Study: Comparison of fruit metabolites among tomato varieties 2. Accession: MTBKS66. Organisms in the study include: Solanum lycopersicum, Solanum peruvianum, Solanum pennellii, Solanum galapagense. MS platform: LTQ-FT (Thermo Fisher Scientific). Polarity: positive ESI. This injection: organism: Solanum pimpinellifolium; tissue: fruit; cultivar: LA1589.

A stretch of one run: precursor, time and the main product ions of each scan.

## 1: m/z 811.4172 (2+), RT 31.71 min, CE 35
<peaks>
308.3678: 3%
538.4075: 2%
666.3136: 10%
671.5488: 2%
680.2390: 44%
680.9606: 15%
722.7930: 13%
723.4800: 5%
728.4329: 4%
736.7647: 100%
737.4791: 34%
788.5119: 22%
789.4095: 2%
793.6062: 11%
801.8420: 3%
994.4456: 3%
995.4404: 4%
1065.4094: 5%
1066.4559: 7%
1164.5881: 8%
1165.4860: 19%
1166.5642: 4%
1221.5531: 3%
1222.5017: 9%
1223.5259: 3%
</peaks>

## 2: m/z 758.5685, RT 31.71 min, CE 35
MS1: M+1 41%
<peaks>
280.9523: 21%
326.9538: 16%
402.4336: 35%
429.1203: 3%
433.2401: 14%
478.5303: 33%
496.3969: 86%
502.5543: 100%
575.7934: 10%
584.1406: 8%
595.8416: 32%
596.4845: 18%
601.2767: 9%
669.3937: 16%
687.4124: 8%
704.1446: 13%
718.2280: 11%
740.5787: 25%
</peaks>

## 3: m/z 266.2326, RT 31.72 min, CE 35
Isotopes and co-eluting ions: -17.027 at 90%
<peaks>
119.0642: 2%
166.1143: 8%
166.9654: 10%
174.0378: 4%
195.1563: 2%
202.0773: 48%
206.0408: 2%
222.8917: 4%
237.9588: 100%
238.9108: 3%
248.0529: 7%
249.2259: 14%
257.9231: 7%
</peaks>

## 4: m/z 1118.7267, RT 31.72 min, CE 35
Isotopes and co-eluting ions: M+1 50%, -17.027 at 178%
<peaks>
463.4027: 9%
501.4353: 4%
527.4515: 5%
637.7096: 6%
665.3857: 2%
673.5953: 2%
676.2815: 6%
681.7476: 2%
696.7137: 4%
704.5771: 5%
705.3738: 4%
725.2144: 2%
776.0334: 5%
794.2249: 33%
833.6323: 9%
846.1444: 3%
861.2992: 3%
884.3683: 4%
902.7045: 4%
938.5018: 2%
945.1200: 3%
955.4977: 13%
956.3462: 100%
1028.7638: 7%
1056.6344: 9%
1082.4874: 8%
1100.3652: 7%
</peaks>

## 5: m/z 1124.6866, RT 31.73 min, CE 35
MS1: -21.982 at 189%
<peaks>
864.4817: 2%
994.9700: 2%
995.6230: 5%
1038.6898: 4%
1065.7156: 21%
1066.5801: 100%
1067.6139: 4%
1096.6840: 4%
1105.9480: 4%
1106.6311: 24%
</peaks>

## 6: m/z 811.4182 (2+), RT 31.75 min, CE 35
<peaks>
308.2627: 3%
538.5369: 2%
666.1819: 12%
666.9690: 5%
680.2479: 46%
680.9536: 16%
722.7619: 8%
723.4433: 5%
727.9913: 6%
736.7765: 100%
737.4898: 34%
788.4703: 27%
789.5131: 3%
793.6257: 8%
794.5440: 3%
802.1512: 5%
995.4350: 4%
1065.4888: 4%
1066.4414: 11%
1067.4585: 3%
1164.5201: 9%
1165.5283: 19%
1166.5093: 5%
1222.5264: 10%
1223.6440: 3%
</peaks>

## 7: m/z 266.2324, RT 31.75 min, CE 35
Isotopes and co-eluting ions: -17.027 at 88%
<peaks>
137.9563: 4%
165.9698: 10%
167.0711: 6%
174.1045: 4%
202.0869: 57%
222.2013: 3%
224.0744: 2%
237.9801: 100%
248.2284: 11%
249.1621: 7%
251.2245: 2%
257.2993: 2%
</peaks>

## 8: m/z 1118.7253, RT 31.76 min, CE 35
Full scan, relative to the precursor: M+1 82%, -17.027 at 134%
<peaks>
352.3107: 8%
449.1377: 7%
627.2269: 9%
655.8245: 9%
665.2352: 15%
773.4165: 14%
776.6014: 17%
793.1888: 15%
794.4299: 62%
795.6410: 4%
804.1547: 17%
874.6277: 6%
902.5565: 18%
920.7354: 4%
938.2668: 24%
956.3906: 100%
966.6316: 15%
979.1860: 10%
997.1471: 17%
999.7413: 9%
1030.1453: 2%
1031.0924: 13%
1074.7926: 8%
1082.2444: 4%
1086.9225: 8%
1088.1614: 10%
1100.7617: 29%
</peaks>

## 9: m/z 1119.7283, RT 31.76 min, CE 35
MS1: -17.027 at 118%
<peaks>
398.1285: 22%
609.8354: 28%
633.2523: 14%
681.6267: 24%
697.2079: 9%
776.0446: 34%
777.4910: 21%
794.3322: 33%
795.3307: 24%
888.0944: 43%
939.1361: 41%
956.2463: 13%
957.2642: 100%
1023.9927: 11%
1065.4293: 5%
1083.2468: 20%
1101.0521: 24%
</peaks>

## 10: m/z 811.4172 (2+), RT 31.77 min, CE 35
<peaks>
666.2601: 13%
666.9524: 3%
680.2022: 54%
681.0566: 15%
722.7464: 11%
723.5875: 6%
728.0986: 6%
736.7850: 100%
737.5537: 36%
788.4598: 25%
793.5358: 9%
794.3329: 4%
801.9905: 4%
994.4751: 3%
995.5200: 4%
1065.3992: 5%
1066.5024: 7%
1067.4479: 3%
1164.5862: 7%
1165.5359: 17%
1166.6144: 8%
1221.5210: 3%
1222.6074: 8%
</peaks>

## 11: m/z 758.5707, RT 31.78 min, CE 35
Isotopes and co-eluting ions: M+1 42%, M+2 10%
<peaks>
256.2374: 9%
281.1978: 37%
365.0017: 6%
458.4147: 13%
478.4387: 100%
496.1839: 29%
497.3512: 8%
502.4457: 94%
520.2244: 7%
575.2867: 3%
617.3940: 6%
621.0595: 3%
640.4949: 7%
641.4267: 30%
647.5557: 2%
661.2324: 6%
673.0244: 3%
676.9008: 3%
684.7360: 12%
710.3293: 7%
740.3593: 9%
741.8217: 9%
</peaks>

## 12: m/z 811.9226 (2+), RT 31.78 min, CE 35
<peaks>
308.2889: 3%
666.6578: 16%
667.4267: 4%
679.9311: 9%
680.6497: 51%
681.4780: 9%
723.2689: 15%
723.9995: 3%
728.6568: 6%
736.7239: 44%
737.4770: 100%
738.4504: 4%
788.9444: 29%
794.1353: 14%
795.1612: 3%
802.8271: 5%
995.4101: 3%
996.3472: 3%
1065.4919: 3%
1066.4714: 6%
1067.4658: 6%
1164.5862: 6%
1165.5206: 11%
1166.5862: 13%
1167.6855: 3%
1222.4448: 3%
1223.5004: 7%
1224.6243: 3%
</peaks>

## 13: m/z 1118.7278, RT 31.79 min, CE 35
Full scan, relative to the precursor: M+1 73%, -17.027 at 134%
<peaks>
478.9601: 2%
486.1902: 3%
509.3599: 6%
673.5527: 4%
704.5901: 9%
744.5930: 5%
758.3376: 7%
775.5037: 7%
780.5964: 4%
794.4018: 31%
799.3041: 7%
818.5664: 3%
902.6598: 6%
920.4446: 9%
956.1013: 100%
980.6465: 8%
1100.5015: 6%
</peaks>

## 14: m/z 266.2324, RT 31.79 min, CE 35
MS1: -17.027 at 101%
<peaks>
166.0156: 11%
167.0268: 4%
174.0656: 8%
195.1376: 6%
201.9887: 52%
202.9045: 3%
220.8689: 3%
222.1680: 2%
222.9972: 6%
224.9682: 3%
230.0182: 4%
237.9291: 100%
248.0483: 9%
249.1540: 22%
257.9583: 4%
</peaks>

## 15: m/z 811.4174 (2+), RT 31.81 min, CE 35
<peaks>
308.1491: 4%
456.2264: 3%
555.3712: 2%
665.7289: 3%
666.4833: 16%
671.5572: 2%
679.7884: 14%
680.5131: 52%
722.3134: 3%
723.0544: 13%
727.9278: 7%
736.7944: 100%
737.4867: 35%
788.5192: 24%
793.5722: 11%
794.4780: 4%
802.1269: 3%
994.4162: 3%
995.4511: 4%
1065.5842: 7%
1066.5577: 7%
1067.4633: 3%
1164.4884: 8%
1165.5138: 21%
1166.5239: 6%
1221.5841: 2%
1222.5166: 8%
1223.5421: 3%
</peaks>

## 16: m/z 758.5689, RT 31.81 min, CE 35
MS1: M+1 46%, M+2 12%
<peaks>
281.2561: 15%
299.1912: 16%
381.3243: 6%
393.1343: 22%
472.0665: 19%
495.9635: 68%
496.5688: 86%
502.4256: 100%
520.6869: 28%
566.3062: 13%
575.5512: 26%
579.6035: 6%
596.2032: 56%
697.4367: 17%
730.2252: 9%
740.2272: 64%
</peaks>

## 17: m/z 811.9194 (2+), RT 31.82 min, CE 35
<peaks>
308.2219: 3%
666.2188: 8%
666.8892: 10%
667.5729: 3%
680.2246: 22%
680.9594: 58%
722.9315: 11%
723.6017: 11%
728.0821: 5%
728.8979: 4%
736.7776: 51%
737.4854: 100%
738.3979: 6%
788.8038: 19%
789.5466: 10%
794.0777: 13%
802.5941: 4%
995.5638: 3%
1065.5149: 3%
1066.5374: 6%
1067.5415: 6%
1068.5415: 3%
1164.6194: 7%
1165.5081: 11%
1166.4695: 17%
1167.6008: 4%
1222.5673: 4%
1223.5725: 9%
</peaks>

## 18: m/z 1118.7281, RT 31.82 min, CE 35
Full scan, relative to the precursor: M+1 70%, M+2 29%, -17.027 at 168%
<peaks>
547.8893: 3%
590.7781: 6%
666.2913: 13%
704.6147: 10%
762.0730: 11%
776.0253: 26%
793.0699: 8%
794.3657: 97%
822.6630: 10%
836.4580: 11%
854.0967: 5%
884.7352: 9%
920.7751: 7%
956.4258: 100%
998.1024: 4%
1010.5327: 3%
1018.7549: 8%
1082.4828: 4%
1100.9196: 18%
</peaks>

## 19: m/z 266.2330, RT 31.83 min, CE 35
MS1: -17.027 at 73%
<peaks>
138.0881: 3%
166.1215: 12%
167.1174: 7%
174.0479: 4%
175.1490: 4%
201.9743: 62%
220.1793: 3%
220.9084: 5%
223.1670: 3%
225.1440: 2%
237.9989: 95%
248.9503: 100%
258.3245: 2%
</peaks>

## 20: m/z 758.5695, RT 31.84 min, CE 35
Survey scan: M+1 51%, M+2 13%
<peaks>
221.2249: 28%
281.2478: 27%
354.2779: 10%
356.1710: 33%
441.2213: 11%
478.2787: 81%
496.5034: 100%
500.4382: 12%
502.2899: 66%
520.3432: 31%
586.1325: 9%
596.3899: 25%
616.3119: 33%
674.4727: 16%
686.4540: 5%
714.3746: 14%
740.3705: 33%
744.0027: 81%
749.0363: 49%
</peaks>

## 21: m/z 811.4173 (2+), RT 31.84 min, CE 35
<peaks>
308.2631: 3%
538.3794: 3%
665.9074: 6%
666.5445: 13%
680.2430: 48%
680.9345: 18%
722.7822: 10%
723.5483: 6%
727.7694: 4%
728.7025: 2%
736.7470: 100%
737.4072: 29%
738.0807: 6%
788.3886: 18%
789.0843: 7%
793.3751: 7%
794.1927: 7%
802.0945: 6%
994.5121: 4%
995.5120: 5%
1065.3972: 5%
1066.4790: 9%
1164.5698: 6%
1165.4976: 19%
1166.5645: 8%
1221.4259: 4%
1222.5017: 9%
1223.6544: 3%
</peaks>

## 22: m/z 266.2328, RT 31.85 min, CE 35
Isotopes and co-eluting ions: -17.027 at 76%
<peaks>
138.0536: 2%
166.0986: 16%
167.1478: 7%
174.0286: 3%
184.2257: 2%
202.0022: 71%
203.0209: 3%
220.2759: 3%
221.0275: 6%
223.0601: 3%
224.9821: 3%
236.1160: 3%
237.9442: 100%
238.9538: 4%
248.1561: 16%
249.0462: 73%
</peaks>

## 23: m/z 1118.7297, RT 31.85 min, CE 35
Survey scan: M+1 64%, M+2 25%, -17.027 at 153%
<peaks>
348.0695: 6%
564.4055: 17%
632.2781: 8%
650.9858: 3%
673.0800: 2%
687.3992: 3%
702.2935: 9%
776.2064: 7%
794.4096: 42%
804.5126: 15%
805.5763: 5%
859.4871: 11%
955.1483: 7%
956.4071: 100%
971.5546: 7%
1026.5498: 7%
1100.5443: 17%
</peaks>

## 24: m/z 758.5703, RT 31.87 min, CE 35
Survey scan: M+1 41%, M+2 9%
<peaks>
281.2361: 7%
319.3549: 6%
330.4107: 10%
429.1174: 14%
438.3797: 13%
451.1508: 14%
478.3892: 41%
479.2651: 5%
496.3124: 69%
502.4568: 100%
520.2410: 3%
530.3055: 5%
558.7112: 18%
568.6465: 8%
569.9025: 7%
575.3489: 12%
577.2599: 6%
578.2669: 11%
593.0455: 5%
648.5424: 8%
660.3199: 3%
690.4126: 7%
699.1941: 6%
713.5599: 16%
714.2909: 15%
728.3455: 8%
731.6407: 8%
740.5434: 16%
</peaks>

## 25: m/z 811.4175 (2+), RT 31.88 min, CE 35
<peaks>
308.1779: 2%
538.2568: 2%
666.2125: 11%
667.0703: 5%
680.2570: 53%
681.0160: 17%
722.8174: 11%
723.4515: 5%
728.1157: 8%
736.7756: 100%
737.4578: 36%
788.3611: 19%
789.1002: 9%
793.2383: 6%
794.1179: 11%
802.1785: 5%
994.3967: 3%
995.3517: 5%
1065.4268: 6%
1066.4756: 9%
1067.5881: 2%
1164.4756: 10%
1165.4932: 22%
1166.5850: 5%
1221.4976: 3%
1222.5554: 9%
1223.5466: 3%
</peaks>

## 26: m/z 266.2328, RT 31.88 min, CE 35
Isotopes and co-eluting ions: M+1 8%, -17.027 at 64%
<peaks>
166.0670: 8%
167.0179: 3%
173.9915: 7%
195.1947: 8%
196.9247: 2%
202.0700: 40%
202.9504: 3%
222.9983: 6%
238.0374: 100%
239.0473: 2%
248.2509: 4%
249.1413: 8%
</peaks>

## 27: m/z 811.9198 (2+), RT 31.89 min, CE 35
<peaks>
308.1607: 3%
666.3619: 8%
667.0579: 8%
680.1449: 19%
680.9574: 43%
722.7297: 5%
723.5291: 12%
728.2520: 3%
729.0264: 4%
736.6250: 30%
737.4518: 100%
738.4923: 3%
788.9512: 27%
790.0381: 3%
794.2310: 9%
795.0247: 3%
802.6271: 6%
995.4944: 3%
996.5613: 3%
1065.4816: 3%
1066.4548: 5%
1067.5276: 7%
1164.5040: 7%
1165.5400: 11%
1166.5693: 13%
1167.6105: 4%
1222.5925: 5%
1223.5515: 7%
</peaks>

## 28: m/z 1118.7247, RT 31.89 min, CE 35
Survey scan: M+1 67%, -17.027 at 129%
<peaks>
378.2778: 4%
455.4387: 3%
606.5687: 8%
637.3405: 3%
666.2710: 4%
671.6320: 5%
686.2150: 19%
697.3002: 11%
705.5889: 4%
714.9950: 6%
759.2590: 8%
776.4937: 24%
794.2225: 91%
810.4001: 9%
835.9817: 4%
884.0573: 10%
938.3885: 6%
955.0795: 11%
956.3092: 100%
977.2789: 5%
987.5103: 3%
998.4192: 9%
1028.2534: 16%
1060.1136: 9%
1082.7209: 10%
1100.5837: 53%
</peaks>

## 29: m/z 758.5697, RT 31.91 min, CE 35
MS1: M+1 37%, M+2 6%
<peaks>
281.1259: 6%
294.9835: 13%
317.3072: 10%
330.1323: 7%
429.3445: 11%
434.1391: 22%
441.2313: 6%
478.4332: 22%
496.3677: 63%
501.5374: 7%
502.3820: 100%
514.5203: 12%
521.2927: 11%
575.0296: 16%
597.6231: 19%
607.9106: 11%
660.0881: 13%
660.7444: 7%
721.6272: 20%
740.2120: 9%
</peaks>

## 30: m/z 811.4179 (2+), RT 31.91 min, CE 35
<peaks>
308.3077: 3%
666.2574: 13%
667.0590: 3%
680.2991: 59%
681.0634: 14%
722.5804: 3%
723.2108: 15%
727.8633: 4%
728.5107: 4%
736.7763: 100%
737.5024: 40%
788.4706: 27%
793.3189: 7%
794.1295: 8%
801.9734: 3%
994.3350: 3%
995.4402: 4%
1065.4008: 5%
1066.4729: 11%
1164.4773: 7%
1165.4825: 21%
1166.4999: 7%
1221.5322: 3%
1222.5605: 9%
1223.6200: 4%
</peaks>

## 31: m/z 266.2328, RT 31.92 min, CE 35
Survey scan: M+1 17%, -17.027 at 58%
<peaks>
138.0823: 2%
166.0003: 8%
167.1623: 6%
174.2009: 7%
175.0172: 3%
194.9460: 3%
201.9520: 65%
202.8639: 3%
223.0878: 3%
225.2386: 3%
238.0828: 100%
239.0601: 3%
249.1938: 11%
251.1274: 3%
</peaks>

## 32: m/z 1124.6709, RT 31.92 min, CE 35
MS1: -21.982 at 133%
<peaks>
864.5725: 3%
994.5178: 2%
995.6414: 7%
1038.6680: 2%
1065.5823: 17%
1066.6144: 100%
1067.6587: 4%
1096.6442: 4%
1105.7296: 4%
1106.6055: 25%
</peaks>

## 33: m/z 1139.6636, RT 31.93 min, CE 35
<peaks>
1010.4956: 4%
1053.6434: 3%
1081.5194: 100%
1082.4462: 3%
1111.6017: 3%
1121.5593: 38%
</peaks>

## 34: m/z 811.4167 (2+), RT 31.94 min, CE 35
<peaks>
308.2516: 2%
666.2487: 15%
667.0036: 3%
671.5738: 2%
680.2471: 56%
681.0557: 12%
722.8387: 14%
723.5532: 3%
728.0321: 7%
736.7746: 100%
737.4712: 30%
788.4954: 26%
793.2510: 5%
794.0671: 9%
802.1702: 4%
994.4794: 3%
995.4744: 4%
1065.5294: 5%
1066.4656: 8%
1067.4536: 2%
1164.4634: 9%
1165.5627: 18%
1166.5319: 5%
1221.5554: 3%
1222.5226: 8%
1223.5481: 2%
</peaks>

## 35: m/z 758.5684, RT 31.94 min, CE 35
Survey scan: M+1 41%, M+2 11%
<peaks>
428.3967: 2%
429.3093: 3%
434.1254: 10%
443.4987: 3%
478.3669: 43%
496.3694: 53%
502.3429: 100%
520.3489: 8%
575.6334: 9%
595.2454: 3%
596.3455: 13%
640.3110: 4%
646.7437: 7%
658.6956: 22%
714.0369: 10%
715.1196: 3%
722.0652: 4%
739.8007: 14%
740.5802: 19%
</peaks>

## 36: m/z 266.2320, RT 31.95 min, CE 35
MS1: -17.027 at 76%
<peaks>
138.0735: 4%
166.0130: 17%
167.0250: 8%
174.1196: 7%
194.9806: 5%
201.9979: 60%
222.7748: 5%
238.0478: 100%
238.9434: 3%
248.2159: 3%
249.1877: 10%
</peaks>

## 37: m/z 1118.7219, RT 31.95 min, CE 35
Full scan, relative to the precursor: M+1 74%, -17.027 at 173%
<peaks>
549.1396: 5%
565.4797: 15%
566.2053: 10%
573.4308: 17%
581.5154: 4%
610.6372: 5%
635.7540: 8%
670.5568: 5%
687.2727: 4%
705.5048: 7%
776.6840: 4%
794.2941: 79%
794.9402: 6%
818.4697: 11%
886.1501: 10%
902.4849: 5%
909.6344: 4%
911.6411: 4%
920.4381: 14%
938.7517: 8%
956.3002: 100%
979.2653: 5%
988.7253: 6%
998.0863: 4%
1034.5192: 4%
1064.4050: 4%
1074.0420: 11%
1082.4865: 21%
</peaks>

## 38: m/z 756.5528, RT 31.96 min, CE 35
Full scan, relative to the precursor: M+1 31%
<peaks>
320.0989: 41%
321.1635: 25%
352.2963: 20%
398.3539: 23%
410.3113: 28%
429.0433: 21%
478.3917: 66%
500.4686: 100%
504.5432: 20%
507.0081: 23%
524.5168: 34%
530.2066: 12%
533.1288: 21%
558.3716: 31%
594.3983: 77%
614.4387: 61%
615.9294: 42%
627.4161: 21%
642.3842: 39%
652.0340: 57%
653.1879: 37%
654.0598: 42%
665.4808: 41%
684.3813: 25%
720.4086: 37%
724.4166: 26%
725.5502: 97%
738.3519: 98%
</peaks>

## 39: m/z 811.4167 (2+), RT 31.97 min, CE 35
<peaks>
666.2643: 13%
667.0864: 2%
680.2646: 39%
681.0158: 12%
722.8095: 11%
723.5210: 3%
727.7701: 3%
728.4429: 4%
736.9763: 100%
737.9146: 5%
788.5621: 19%
793.4675: 6%
794.1082: 5%
995.4577: 2%
1065.4417: 4%
1066.3701: 5%
1164.5631: 6%
1165.5031: 15%
1166.5109: 4%
1221.5320: 2%
1222.5778: 7%
1223.6403: 2%
</peaks>

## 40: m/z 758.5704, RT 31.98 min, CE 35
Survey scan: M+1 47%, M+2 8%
<peaks>
354.3372: 7%
429.2013: 12%
478.3877: 17%
488.0185: 12%
496.4198: 100%
502.5529: 65%
538.2514: 9%
548.6141: 17%
575.6490: 27%
623.2307: 11%
637.4980: 16%
655.1453: 6%
658.5900: 8%
676.6623: 18%
687.8218: 26%
713.6402: 29%
722.0664: 16%
727.2208: 8%
740.1339: 44%
</peaks>

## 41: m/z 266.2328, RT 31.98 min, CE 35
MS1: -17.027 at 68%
<peaks>
138.1425: 8%
166.1035: 9%
167.1024: 8%
174.0178: 9%
195.2076: 3%
201.9868: 54%
202.9545: 5%
222.9774: 2%
235.9258: 3%
237.9650: 100%
248.3149: 10%
249.2288: 14%
251.0502: 2%
258.0064: 5%
</peaks>

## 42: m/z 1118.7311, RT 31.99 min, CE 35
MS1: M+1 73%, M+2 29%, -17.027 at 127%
<peaks>
347.1261: 5%
456.3297: 5%
494.8792: 8%
504.4162: 12%
511.0542: 4%
564.3838: 4%
586.5394: 9%
594.2634: 7%
615.4382: 17%
663.6578: 9%
673.4103: 5%
676.4390: 20%
705.5513: 14%
758.2678: 11%
776.4301: 13%
793.9869: 55%
794.6666: 16%
835.9762: 9%
902.5076: 5%
920.3378: 7%
954.2369: 4%
956.3296: 100%
957.1710: 3%
1038.3146: 19%
1042.3580: 16%
1082.1572: 3%
</peaks>

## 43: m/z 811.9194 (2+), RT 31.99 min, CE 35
<peaks>
308.1601: 3%
538.1276: 3%
666.5312: 17%
667.3820: 3%
680.1617: 20%
680.8510: 57%
682.1184: 3%
723.3890: 14%
728.1378: 8%
728.8092: 3%
736.7421: 48%
737.5013: 100%
738.6244: 4%
788.8533: 24%
789.4880: 6%
794.0617: 11%
802.7106: 5%
995.4585: 4%
1065.3999: 3%
1066.4772: 7%
1067.5430: 9%
1164.4524: 6%
1165.4979: 11%
1166.5195: 19%
1167.4961: 3%
1221.3767: 4%
1222.5166: 7%
1223.5062: 8%
</peaks>

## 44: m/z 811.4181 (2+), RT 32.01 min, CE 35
<peaks>
308.2430: 3%
666.5320: 11%
679.7720: 8%
680.4890: 45%
681.4818: 2%
722.9302: 13%
727.7640: 4%
728.4897: 5%
736.9348: 100%
737.9518: 4%
788.4737: 21%
793.2041: 5%
794.0020: 6%
802.2280: 3%
994.4312: 2%
995.3759: 3%
1065.4865: 3%
1066.4829: 6%
1164.5575: 7%
1165.5103: 16%
1166.4912: 6%
1221.4863: 3%
1222.5159: 7%
1223.6189: 3%
</peaks>

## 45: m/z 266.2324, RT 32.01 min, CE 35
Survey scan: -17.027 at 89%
<peaks>
166.0722: 11%
167.1133: 6%
173.8898: 10%
175.0851: 2%
194.9594: 4%
202.0950: 64%
203.0833: 4%
223.2784: 2%
229.9859: 4%
237.9024: 100%
239.0682: 3%
248.2097: 8%
249.1973: 13%
256.9189: 5%
257.9247: 9%
</peaks>

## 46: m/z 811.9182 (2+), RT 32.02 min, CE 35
<peaks>
308.2202: 3%
666.0901: 6%
667.0325: 11%
680.1677: 18%
681.0289: 43%
722.6821: 3%
723.4477: 16%
727.5899: 2%
728.6942: 6%
737.1132: 100%
737.9334: 18%
738.6927: 2%
789.0007: 23%
794.0991: 11%
802.4252: 2%
803.0275: 3%
995.4714: 3%
996.4807: 2%
1065.5300: 3%
1066.5212: 5%
1067.5129: 5%
1164.5107: 5%
1165.5640: 10%
1166.5812: 11%
1167.4934: 5%
1222.5806: 4%
1223.5099: 6%
</peaks>

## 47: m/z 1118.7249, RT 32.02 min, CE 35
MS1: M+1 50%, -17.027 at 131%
<peaks>
393.2020: 9%
455.4052: 3%
673.4621: 4%
681.3669: 2%
705.5057: 15%
775.9705: 5%
776.5847: 4%
794.4401: 75%
938.6311: 18%
955.2418: 2%
956.2150: 100%
1028.2483: 7%
1082.6401: 5%
1100.1863: 8%
1100.8728: 5%
</peaks>

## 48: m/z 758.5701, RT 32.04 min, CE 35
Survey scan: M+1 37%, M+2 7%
<peaks>
267.1573: 42%
281.0829: 27%
387.2377: 10%
415.4957: 9%
455.2072: 15%
478.4913: 41%
496.4438: 100%
501.2230: 30%
502.4910: 98%
512.2949: 9%
560.1066: 12%
565.9537: 67%
573.0683: 19%
575.5024: 65%
584.3365: 7%
595.8535: 13%
610.4416: 12%
640.4052: 17%
660.2961: 10%
740.2208: 96%
741.4450: 14%
</peaks>

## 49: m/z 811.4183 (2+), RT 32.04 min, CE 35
<peaks>
666.5063: 12%
671.9324: 2%
679.8210: 8%
680.4920: 38%
681.4212: 3%
723.0231: 13%
727.8033: 3%
728.5883: 2%
736.9301: 100%
737.9103: 4%
788.3784: 15%
789.0540: 8%
793.2843: 5%
794.1160: 7%
802.1033: 5%
995.3469: 3%
1065.5627: 3%
1066.5262: 6%
1164.5638: 6%
1165.5637: 17%
1166.5730: 5%
1221.6619: 2%
1222.5873: 6%
</peaks>

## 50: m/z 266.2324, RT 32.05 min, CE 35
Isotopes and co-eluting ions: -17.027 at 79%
<peaks>
165.9187: 11%
167.1066: 6%
174.0709: 6%
175.0562: 3%
195.0577: 2%
202.0468: 48%
203.0842: 2%
220.0766: 3%
222.1547: 3%
223.0348: 3%
238.0740: 100%
248.0795: 8%
249.1459: 14%
250.9866: 3%
</peaks>

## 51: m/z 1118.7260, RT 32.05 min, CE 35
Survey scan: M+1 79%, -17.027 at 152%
<peaks>
489.5768: 2%
594.8243: 7%
618.2727: 11%
672.8740: 13%
682.3335: 6%
732.0315: 5%
776.2917: 10%
777.4571: 5%
793.8201: 7%
794.4266: 49%
798.7126: 9%
807.0714: 2%
811.5797: 8%
820.2762: 6%
830.5431: 14%
860.9235: 7%
884.2946: 2%
902.4452: 16%
938.5138: 3%
956.1731: 100%
957.3682: 4%
964.1532: 5%
968.6052: 2%
973.3064: 17%
1027.0013: 5%
1028.9795: 9%
1086.3425: 5%
1087.8186: 6%
</peaks>
